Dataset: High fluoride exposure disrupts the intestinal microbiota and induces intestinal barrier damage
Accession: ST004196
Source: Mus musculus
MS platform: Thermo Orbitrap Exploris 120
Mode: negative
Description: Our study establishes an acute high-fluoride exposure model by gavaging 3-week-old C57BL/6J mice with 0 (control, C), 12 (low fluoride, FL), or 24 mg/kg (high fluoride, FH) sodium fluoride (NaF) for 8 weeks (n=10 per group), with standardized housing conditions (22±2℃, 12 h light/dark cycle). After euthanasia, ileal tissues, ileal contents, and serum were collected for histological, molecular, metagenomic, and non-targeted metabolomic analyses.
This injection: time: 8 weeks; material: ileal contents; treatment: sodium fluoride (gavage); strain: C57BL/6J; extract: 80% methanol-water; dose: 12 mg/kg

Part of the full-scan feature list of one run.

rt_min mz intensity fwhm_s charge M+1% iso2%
1.45 88.9878 2.1e6 8 - - -
1.47 270.1202 6.7e5 6 1 12 -
1.50 96.9693 6.2e5 3 - - -
1.53 215.1397 4.4e5 5 1 16 -
1.53 75.0087 1.4e6 1 - - -
1.53 343.0803 9.4e5 5 - - -
1.53 345.0381 8.1e5 5 1 18 3
1.53 491.2349 4.7e5 4 1 25 -
1.55 235.9256 1.3e6 32 - - -
1.55 96.9693 5.5e5 1 - - -
1.56 88.9878 2.3e6 3 - - -
1.57 96.9693 5.6e5 10 - - -
1.60 88.9878 2.8e6 3 - - -
1.60 405.9173 7.0e5 8 - - -
1.61 162.8387 1.6e6 32 - - -
1.61 519.1486 5.7e5 6 1 26 38
1.62 339.0487 1.3e6 6 1 14 6
1.62 519.1752 6.7e5 4 1 25 -
1.62 341.0065 6.1e5 7 1 16 -
1.62 402.9264 3.8e5 7 - - -
1.62 387.0121 8.8e5 7 - - -
1.62 235.0817 8.6e5 6 - - -
1.63 88.9878 2.5e6 7 1 3 -
1.63 202.0716 8.1e5 7 1 12 -
1.63 377.0100 6.1e5 6 1 15 -
1.64 401.9234 2.5e6 7 - - -
1.64 75.0086 1.6e6 8 - - -
1.64 375.0519 8.1e5 5 - - -
1.64 331.1137 6.5e5 7 1 14 -
1.64 329.0981 3.9e5 8 1 25 -
1.64 386.0042 7.8e5 8 - - -
1.64 430.1817 4.2e5 4 - - -
1.64 403.9204 2.4e6 7 1 14 -
1.64 188.0924 2.3e6 6 1 8 -
1.64 199.8045 1.2e6 10 - - -
1.64 365.9467 8.5e5 9 - - -
1.65 197.8075 2.4e6 10 - - -
1.65 195.8104 1.9e6 10 1 3 -
1.65 180.8992 4.7e5 25 - - -
1.65 367.9437 5.4e5 9 - - -
1.67 267.0728 3.8e5 10 - - -
1.69 190.9280 3.2e6 30 - - -
1.70 336.8578 4.2e5 22 - - -
1.71 187.8606 2.9e6 24 - - -
1.71 189.8576 1.8e6 25 - - -
1.71 146.9383 1.4e6 29 - - -
1.71 205.8392 4.9e5 5 - - -
1.71 207.8363 4.8e5 5 - - -
1.71 207.9307 4.7e5 32 - - -
1.72 198.9359 7.0e5 32 - - -
1.72 214.8795 6.6e5 6 - - -
1.74 75.0086 1.5e6 6 - - -
1.75 480.0278 5.0e5 7 - - -
1.76 427.0790 7.4e5 6 - - -
1.76 548.2560 6.1e5 4 1 28 -
1.76 437.0822 6.1e5 7 - - -
1.77 406.1608 3.1e6 4 1 21 3
1.77 333.1117 2.7e6 6 1 15 -
1.77 421.0423 1.2e6 7 - - -
1.77 549.1508 6.0e5 5 1 38 10
1.77 96.9694 5.8e5 21 - - -
1.77 351.0041 5.3e5 6 1 22 -
1.77 299.9724 3.2e6 8 1 12 -
1.77 180.0662 4.1e5 5 - - -
1.78 712.2186 2.6e6 5 1 46 11
1.78 283.0677 1.1e6 6 1 12 -
1.78 593.1454 1.8e6 6 1 35 -
1.78 548.1477 1.7e6 5 - - -
1.78 232.0586 6.5e5 7 - - -
1.78 481.0350 4.5e5 8 - - -
1.79 88.9878 3.0e6 4 - - -
1.79 474.0721 1.1e6 10 - - -
1.79 301.9694 1.0e6 8 1 11 4
1.79 318.0090 6.1e5 11 - - -
1.79 217.1189 1.6e6 4 1 12 -
1.79 583.1166 6.1e5 6 1 35 38
1.80 293.9377 4.1e5 7 - - -
1.80 75.0086 1.6e6 4 - - -
1.80 117.0190 6.2e5 27 - - -
1.80 813.1509 5.5e5 7 - - -
1.80 497.0620 4.6e5 8 - - -
1.80 288.1558 4.1e5 5 1 13 -
1.82 88.9878 2.5e6 3 - - -
1.82 215.0323 5.5e5 9 - - -
1.82 428.0665 4.6e5 9 - - -
1.82 230.1029 4.1e5 7 - - -
1.82 170.8704 3.9e5 10 - - -
1.84 87.0086 1.7e6 52 - - -
1.85 115.0398 8.4e5 4 - - -
1.85 308.9935 3.8e5 14 - - -
1.86 316.9625 4.3e5 11 1 12 -
1.86 271.0752 1.8e6 7 - - -
1.86 115.0398 9.3e5 5 - - -
1.88 111.0197 5.3e5 6 - - -
1.89 117.0191 4.9e5 27 - - -
1.90 75.0086 1.6e6 12 - - -
1.92 88.9878 2.6e6 26 - - -
1.94 115.0398 7.5e5 5 - - -
1.99 111.0198 4.9e5 3 - - -
2.02 162.8387 1.7e6 75 - - -
2.03 75.0086 1.5e6 41 - - -
2.04 146.9383 1.4e6 12 - - -
2.08 111.0197 4.9e5 4 - - -
2.12 111.0197 4.8e5 12 - - -
2.20 96.9694 3.9e5 18 - - -
2.23 146.9383 1.5e6 11 - - -
2.23 259.1294 3.9e5 6 1 13 -
2.27 180.8992 4.9e5 62 - - -
2.28 198.9359 7.7e5 65 - - -
2.28 336.8579 5.7e5 48 - - -
2.32 88.9878 1.5e6 5 - - -
2.36 146.9383 1.6e6 41 - - -
2.37 246.0977 2.1e6 8 1 11 -
2.39 88.9878 1.5e6 3 - - -
2.41 382.0993 1.8e6 10 - - -
2.41 111.0197 4.4e5 11 - - -
2.43 88.9878 1.2e6 1 - - -
2.45 88.9878 1.2e6 3 - - -
2.47 117.0190 3.9e5 11 - - -
2.49 187.1084 1.9e6 6 1 9 -
2.50 232.1185 1.9e6 9 1 11 -
2.50 231.1345 5.5e5 6 1 14 -
2.52 207.9307 5.3e5 71 - - -
2.53 117.0190 3.9e5 4 - - -
2.55 111.0197 4.4e5 5 - - -
2.55 88.9878 1.3e6 2 - - -
2.57 189.8576 2.1e6 68 - - -
2.57 214.8795 1.0e6 52 - - -
2.59 227.1396 2.7e6 7 1 12 -
2.60 88.9878 1.1e6 2 1 2 -
2.63 206.0454 6.6e5 8 - - -
2.64 205.8393 8.7e5 54 - - -
2.64 245.1137 5.3e5 5 1 12 -
2.65 117.0190 4.3e5 5 - - -
2.66 88.9878 1.0e6 3 - - -
2.69 117.0190 4.3e5 3 - - -
2.69 87.0086 1.7e6 13 - - -
2.71 259.1293 5.3e5 5 1 13 -
2.72 88.9878 9.2e5 6 - - -
2.74 194.0454 9.8e5 7 - - -
2.76 197.8075 2.5e6 54 1 3 47
2.76 235.9256 1.5e6 71 - - -
2.76 111.0197 4.0e5 7 - - -
2.77 207.8363 8.2e5 54 1 2 31
2.78 117.0191 4.4e5 14 - - -
2.80 195.8105 2.1e6 41 - - -
2.81 215.8681 4.4e5 55 - - -
2.82 88.9879 7.0e5 9 - - -
2.84 459.1723 3.8e5 5 1 21 -
2.86 229.1553 6.0e5 3 1 11 -
2.88 75.0086 1.5e6 14 - - -
2.90 537.1991 6.0e5 3 2 49 -
2.95 96.9599 6.4e5 5 - - -
2.95 270.1202 4.8e5 3 1 11 -
2.97 279.0840 2.8e6 3 1 10 2
2.97 117.0554 1.6e6 3 - - -
2.97 310.0860 9.8e5 3 1 15 4
2.98 227.1396 2.6e6 3 1 11 1
2.99 615.2620 3.8e5 2 1 32 12
3.00 251.1032 5.5e5 2 1 13 -
3.01 176.0383 1.4e6 4 - - -
3.01 164.8357 5.8e5 74 - - -
3.01 388.1715 3.9e5 3 1 18 -
3.01 272.1610 4.3e5 2 1 11 -
3.02 216.0873 1.3e6 3 1 10 -
3.03 160.8416 1.7e6 75 - - -
3.04 274.0384 6.2e5 4 1 12 5
3.06 229.1552 2.6e6 3 1 13 -
3.07 189.0763 1.0e6 2 - - -
3.07 292.1295 9.7e5 3 1 12 -
3.07 417.1615 6.9e5 2 1 17 -
3.07 322.1247 4.9e5 2 - - -
3.07 281.0805 4.9e5 3 - - -
3.07 519.2660 2.2e6 1 1 24 -
3.07 395.0642 1.4e6 5 1 17 3
3.07 349.0118 1.3e6 3 1 19 5
3.07 447.1542 6.9e5 2 1 18 -
3.07 517.1380 6.9e5 2 1 24 -
3.07 281.1111 5.7e5 2 - - -
3.07 394.0549 4.3e5 2 - - -
3.07 367.0359 4.3e5 2 - - -
3.08 75.0086 1.6e6 13 - - -
3.08 202.1080 9.1e5 3 - - -
3.08 129.0190 8.3e5 20 - - -
3.08 128.0350 7.1e5 3 - - -
3.08 341.1718 6.4e5 2 1 18 -
3.08 346.1608 4.8e5 2 - - -
3.08 507.0960 1.4e6 3 1 32 11
3.08 387.1769 6.6e5 2 - - -
3.08 96.9599 6.6e5 25 - - -
3.08 331.0596 6.0e5 2 - - -
3.08 241.1188 4.5e5 2 - - -
3.09 611.2610 2.8e6 2 1 33 8
3.09 545.2606 1.4e6 2 1 32 -
3.09 239.0587 1.3e6 3 1 12 33
3.09 249.0875 1.0e6 2 1 16 -
3.09 204.0795 8.7e5 2 - - -
3.09 710.1774 6.8e5 3 1 50 11
3.09 749.3512 5.1e5 2 1 47 -
3.09 264.0904 4.4e5 4 - - -
